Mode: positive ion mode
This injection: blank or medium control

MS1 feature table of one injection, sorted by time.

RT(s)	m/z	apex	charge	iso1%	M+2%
1433	182.139	1.5e4	-	-	-
1433	359.136	1.3e4	-	-	-
1435	141.983	9.1e4	-	-	-
1435	164.981	5.2e4	-	-	-
1435	185.013	3.6e4	-	-	-
1435	173.982	1.2e4	-	-	-
1437	127.061	9.5e4	-	-	-
1437	200.012	4.2e4	-	-	-
1437	83.063	2.7e4	-	-	-
1437	204.011	2.6e4	-	-	-
1437	215.008	2.4e4	-	-	-
1437	341.074	2.2e4	-	-	-
1437	96.058	9.2e3	-	-	-
1439	194.005	7.2e4	-	-	-
1439	287.099	1.3e4	-	-	-
1441	208.162	1.2e4	-	-	-
1441	211.108	9.2e3	-	-	-
1441	93.045	7.6e3	-	-	-
1443	648.461	1.2e5	-	-	-
1443	183.010	9.4e4	-	-	-
1443	124.964	1.7e4	-	-	-
1443	337.971	1.6e4	-	-	-
1443	191.164	1.3e4	-	-	-
1443	185.117	1.2e4	-	-	-
1443	149.117	9.4e3	-	-	-
1443	168.066	8.4e3	-	-	-
1443	130.061	7.8e3	-	-	-
1445	186.112	6.0e4	-	-	-
1445	151.975	4.1e4	-	-	-
1447	167.101	1.7e4	-	-	-
1447	126.078	1.4e4	-	-	-
1447	244.133	1.2e4	-	-	-
1447	336.095	1.1e4	-	-	-
1449	251.185	2.8e4	-	-	-
1449	210.149	1.1e4	-	-	-
1449	144.081	8.8e3	-	-	-
1450	179.989	1.6e4	-	-	-
1450	123.117	1.2e4	-	-	-
1450	229.199	8.9e3	-	-	-
1453	151.096	1.3e5	-	-	-
1453	182.022	2.1e4	-	-	-
1453	143.981	2.0e4	-	-	-
1453	210.170	1.9e4	-	-	-
1453	179.127	8.2e3	-	-	-
1455	138.103	9.7e3	-	-	-
1455	196.017	7.7e3	-	-	-
1456	649.465	3.4e4	-	-	-
1456	335.975	2.0e4	-	-	-
1456	148.097	1.4e4	-	-	-
1456	197.165	1.2e4	-	-	-
1456	196.154	9.8e3	-	-	-
1458	79.022	7.9e4	-	-	-
1458	151.970	1.6e4	-	-	-
1458	107.071	1.2e4	-	-	-
1458	403.120	8.7e3	-	-	-
1460	171.985	1.4e4	-	-	-
1460	168.113	1.2e4	-	-	-
1460	135.055	8.6e3	-	-	-
1462	208.021	7.9e4	-	-	-
1462	476.306	2.2e4	-	-	-
1462	163.086	1.6e4	-	-	-
1462	198.112	1.3e4	-	-	-
1462	244.154	1.2e4	-	-	-
1462	99.081	1.2e4	-	-	-
1462	216.066	1.1e4	-	-	-
1462	204.051	1.1e4	-	-	-
1462	135.117	7.7e3	-	-	-
1462	248.164	6.8e3	-	-	-
1464	240.144	1.4e4	-	-	-
1464	330.203	8.6e3	-	-	-
1466	445.122	2.9e4	-	-	-
1466	193.999	1.6e4	-	-	-
1466	368.063	1.4e4	-	-	-
1466	336.180	1.2e4	-	-	-
1466	223.117	1.1e4	-	-	-
1466	194.129	1.1e4	-	-	-
1466	162.091	1.1e4	-	-	-
1468	262.143	1.1e4	-	-	-
1468	167.981	9.0e3	-	-	-
1470	388.253	3.2e4	-	-	-
1470	215.102	1.4e4	-	-	-
1470	152.100	1.3e4	-	-	-
1470	401.247	1.3e4	-	-	-
1470	281.267	1.0e4	-	-	-
1470	192.102	9.5e3	-	-	-
1470	384.105	8.9e3	-	-	-
1472	89.035	1.4e4	-	-	-
1472	121.076	1.2e4	-	-	-
1472	183.194	9.5e3	-	-	-
1474	83.058	3.0e4	-	-	-
1474	182.117	1.7e4	-	-	-
1474	89.060	1.6e4	-	-	-
1476	217.083	1.5e4	-	-	-
1476	206.025	1.2e4	-	-	-
1476	179.056	1.2e4	-	-	-
1476	211.108	1.1e4	-	-	-
1478	242.284	4.7e4	-	-	-
1478	227.212	1.8e4	-	-	-
1478	182.085	1.4e4	-	-	-
1478	216.979	1.1e4	-	-	-
